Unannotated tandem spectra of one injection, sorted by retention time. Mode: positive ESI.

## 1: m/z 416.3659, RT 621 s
123.0804 (4)
150.0680 (19)
151.0756 (100)
152.0800 (14)
177.0896 (5)
191.1067 (16)
192.1119 (3)
416.3662 (26)

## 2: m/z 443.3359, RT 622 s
179.0696 (6)
315.0995 (5)
389.1721 (5)
441.3146 (5)
441.3679 (5)
443.3369 (100)

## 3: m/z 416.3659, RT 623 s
123.0806 (5)
150.0671 (19)
151.0757 (100)
152.0807 (17)
177.0902 (4)
191.1061 (14)
416.3694 (20)

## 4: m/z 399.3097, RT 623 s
115.9663 (11)
144.1391 (9)
396.4219 (42)
397.2931 (5)
397.3495 (22)
397.4283 (24)
399.3101 (100)

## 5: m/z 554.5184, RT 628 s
236.2420 (4)
252.2718 (26)
253.2750 (6)
264.2720 (100)
265.2741 (20)
272.2583 (4)
282.2816 (11)
283.2816 (5)
518.5062 (4)
519.5010 (4)

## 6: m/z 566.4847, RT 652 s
214.0358 (4)
236.2378 (5)
250.2571 (6)
252.2681 (9)
253.2773 (4)
262.2546 (66)
263.2554 (13)
264.2696 (100)
265.2752 (16)
280.2621 (11)
282.2820 (15)
283.2804 (3)
546.5255 (7)

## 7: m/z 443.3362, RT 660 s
179.0664 (12)
259.0367 (6)
315.0923 (6)
389.1755 (7)
441.3250 (6)
443.3363 (100)

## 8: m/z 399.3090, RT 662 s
115.9677 (7)
116.9736 (5)
133.9780 (3)
135.9700 (4)
147.1161 (9)
149.9868 (3)
161.1327 (7)
396.4218 (48)
397.3841 (3)
397.4253 (24)
399.3088 (100)

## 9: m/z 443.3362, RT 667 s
179.0647 (7)
315.1024 (6)
333.1081 (4)
389.1655 (9)
441.3201 (5)
443.3357 (100)

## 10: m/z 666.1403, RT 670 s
117.0911 (65)
155.0805 (29)
174.0741 (44)
203.0925 (51)
232.1131 (42)
261.1355 (30)
380.2487 (40)
389.2510 (96)
409.2702 (76)
409.7713 (51)
438.2873 (68)
447.2929 (52)
467.3115 (100)
467.8217 (38)
505.3330 (56)
563.3759 (56)
621.4092 (37)
663.4694 (50)

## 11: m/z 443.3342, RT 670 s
179.0687 (7)
259.0336 (5)
315.0979 (6)
333.1055 (4)
389.1674 (5)
441.3225 (5)
443.3364 (100)

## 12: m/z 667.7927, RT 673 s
155.0792 (7)
174.0729 (10)
175.0704 (7)
203.0896 (7)
204.0905 (7)
232.1139 (11)
233.1134 (8)
249.0654 (7)
261.1362 (6)
307.1039 (6)
389.2531 (6)
409.2722 (7)
447.2925 (10)
467.3090 (8)
505.3322 (9)
563.3770 (6)
621.4205 (11)
667.7929 (100)

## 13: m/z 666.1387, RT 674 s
99.0810 (60)
117.0922 (74)
155.0796 (78)
174.0720 (65)
186.1275 (52)
203.0939 (70)
232.1137 (94)
233.1129 (45)
261.1352 (72)
389.2490 (51)
409.2692 (50)
438.2932 (71)
447.2985 (77)
467.3087 (50)
496.3339 (74)
505.3424 (100)
563.3740 (59)
621.4141 (65)

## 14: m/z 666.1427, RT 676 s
175.1340 (49)
203.0946 (53)
232.1142 (82)
233.1731 (42)
249.0664 (42)
261.1331 (60)
351.2309 (45)
389.2497 (45)
409.2678 (47)
438.2890 (95)
447.2892 (100)
448.2925 (46)
467.3136 (46)
496.3294 (49)
505.3345 (79)
563.3799 (74)
621.4203 (56)
663.4583 (42)

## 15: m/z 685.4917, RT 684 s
115.0765 (49)
117.0921 (52)
157.1236 (45)
175.1327 (49)
186.1244 (51)
290.1590 (49)
342.2226 (44)
380.2471 (47)
380.7493 (45)
389.2582 (81)
438.2944 (79)
447.2929 (64)
467.3117 (100)
496.3319 (89)
505.3297 (73)
563.3750 (93)
621.4141 (49)
679.4620 (51)

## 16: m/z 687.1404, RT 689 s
99.0799 (4)
117.0938 (4)
175.1338 (4)
232.1158 (5)
380.2448 (5)
389.2516 (9)
409.2729 (8)
438.2842 (7)
438.7948 (5)
447.2940 (9)
467.3103 (7)
496.3355 (5)
505.3350 (8)
525.3542 (5)
563.3775 (5)
621.4175 (7)
679.4631 (9)
687.1398 (100)

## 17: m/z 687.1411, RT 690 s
117.0911 (7)
174.0733 (4)
175.1353 (3)
232.1140 (4)
380.2476 (5)
389.2546 (7)
409.2701 (7)
438.2884 (6)
447.2934 (9)
467.3095 (6)
467.8116 (3)
496.3336 (5)
505.3384 (5)
525.3506 (3)
563.3752 (9)
621.4188 (8)
679.4642 (7)
687.1422 (100)

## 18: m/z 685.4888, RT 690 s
117.0925 (52)
175.1344 (33)
232.1158 (51)
233.1756 (39)
380.2472 (44)
389.2547 (47)
409.2690 (62)
438.2906 (44)
438.7903 (51)
447.2946 (97)
467.3104 (57)
467.8163 (44)
496.3282 (54)
505.3387 (74)
563.3803 (53)
583.3976 (35)
621.4194 (56)
679.4622 (100)

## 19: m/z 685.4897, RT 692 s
117.0903 (55)
157.1054 (47)
174.0734 (38)
186.1252 (53)
351.2268 (41)
380.7487 (42)
389.2540 (70)
438.2910 (53)
447.2927 (100)
467.3134 (68)
467.8118 (38)
496.3314 (57)
505.3398 (90)
525.3539 (45)
554.3745 (37)
563.3781 (68)
621.4208 (60)
679.4583 (73)

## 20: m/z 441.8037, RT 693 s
115.9656 (100)
117.9583 (50)
389.1698 (76)

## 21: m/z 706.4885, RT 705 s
117.0908 (3)
175.1318 (5)
313.1987 (5)
351.2242 (4)
365.1385 (26)
366.1432 (6)
389.2490 (5)
409.2671 (9)
438.2896 (7)
447.2976 (6)
467.3130 (7)
467.8114 (6)
496.3349 (5)
505.3369 (8)
525.3383 (4)
621.4156 (9)
679.4634 (6)
706.4897 (100)

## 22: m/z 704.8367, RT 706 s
117.0914 (24)
175.1313 (18)
186.1243 (15)
313.2022 (20)
351.2255 (28)
365.1353 (100)
366.1461 (20)
380.2407 (15)
389.2533 (37)
409.2664 (32)
438.2883 (19)
447.2921 (36)
467.3109 (22)
496.3271 (31)
505.3379 (35)
563.3730 (26)
621.4188 (37)
679.4673 (24)

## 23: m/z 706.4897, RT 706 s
117.0908 (5)
157.1233 (4)
186.1229 (4)
365.1376 (24)
366.1416 (4)
380.2509 (4)
389.2541 (7)
409.2712 (6)
438.2872 (4)
447.2975 (4)
467.3079 (5)
467.8120 (4)
496.3315 (7)
505.3403 (6)
525.3519 (4)
563.3795 (6)
679.4734 (4)
706.4871 (100)

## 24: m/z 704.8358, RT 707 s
117.0910 (21)
175.1330 (29)
186.1263 (24)
313.1989 (22)
365.1354 (100)
380.2487 (29)
389.2545 (29)
409.2701 (58)
438.2948 (26)
447.2972 (56)
467.3131 (33)
496.3295 (33)
505.3344 (33)
525.3525 (25)
563.3744 (38)
583.3953 (24)
621.4177 (60)
679.4620 (27)

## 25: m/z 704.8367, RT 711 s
117.0910 (46)
365.1371 (100)
371.2384 (27)
380.2455 (67)
389.2528 (49)
409.2661 (51)
409.7669 (32)
438.2896 (54)
438.7898 (30)
447.2932 (55)
467.3124 (70)
467.8150 (33)
496.3304 (37)
505.3387 (51)
525.3549 (31)
563.3788 (37)
621.4231 (69)
679.4637 (82)

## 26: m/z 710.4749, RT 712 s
365.1373 (24)
366.1417 (6)
621.4113 (3)
679.4639 (5)
706.4949 (14)
706.8211 (100)
707.1572 (66)
707.4922 (29)
707.8284 (11)
708.1566 (3)

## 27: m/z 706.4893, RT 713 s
117.0910 (3)
365.1364 (10)
371.2404 (3)
380.2468 (5)
389.2508 (3)
409.2662 (5)
438.2898 (5)
447.2952 (6)
467.3102 (4)
496.3310 (5)
496.8329 (3)
505.3339 (5)
525.3530 (3)
563.3774 (4)
583.3969 (3)
621.4205 (5)
679.4629 (6)
706.4874 (100)

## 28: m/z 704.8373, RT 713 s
117.0917 (59)
175.1329 (60)
233.1728 (39)
365.1375 (100)
380.2502 (44)
389.2505 (69)
409.2659 (74)
409.7694 (36)
438.2899 (73)
447.2938 (91)
467.3078 (68)
496.3295 (64)
505.3372 (57)
525.3527 (44)
525.8594 (45)
563.3802 (40)
621.4185 (68)
679.4595 (76)

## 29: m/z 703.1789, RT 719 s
117.0897 (38)
233.1768 (33)
351.2231 (37)
365.1329 (86)
389.2495 (50)
409.2676 (82)
438.2851 (68)
438.7871 (32)
447.2922 (69)
467.3110 (72)
467.8090 (58)
496.3303 (100)
505.3347 (40)
525.3533 (45)
554.3670 (35)
563.3763 (44)
679.4630 (52)
680.4643 (33)

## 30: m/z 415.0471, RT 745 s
105.0334 (33)
149.0596 (100)
150.0622 (8)
150.9843 (14)
168.9942 (3)
195.0101 (9)
212.9844 (13)
238.9974 (16)
239.9986 (4)
265.0168 (6)
283.0270 (19)
284.0271 (3)

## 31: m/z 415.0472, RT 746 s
105.0339 (29)
149.0596 (100)
150.0618 (9)
150.9845 (11)
168.9958 (4)
176.9951 (3)
195.0113 (8)
212.9849 (10)
220.9872 (5)
230.9963 (4)
238.9992 (14)
240.0021 (3)
265.0146 (7)
283.0259 (20)

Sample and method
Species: Homo sapiens
Instrument: maXis
Preparation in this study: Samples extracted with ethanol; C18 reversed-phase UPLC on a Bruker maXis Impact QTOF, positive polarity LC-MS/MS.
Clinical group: healthy late preterm infant
Method: C18 RP-UPLC maXis Impact positive mode
Material: feces
Tags: SEED, untargeted metabolomics, skin, fecal, oral
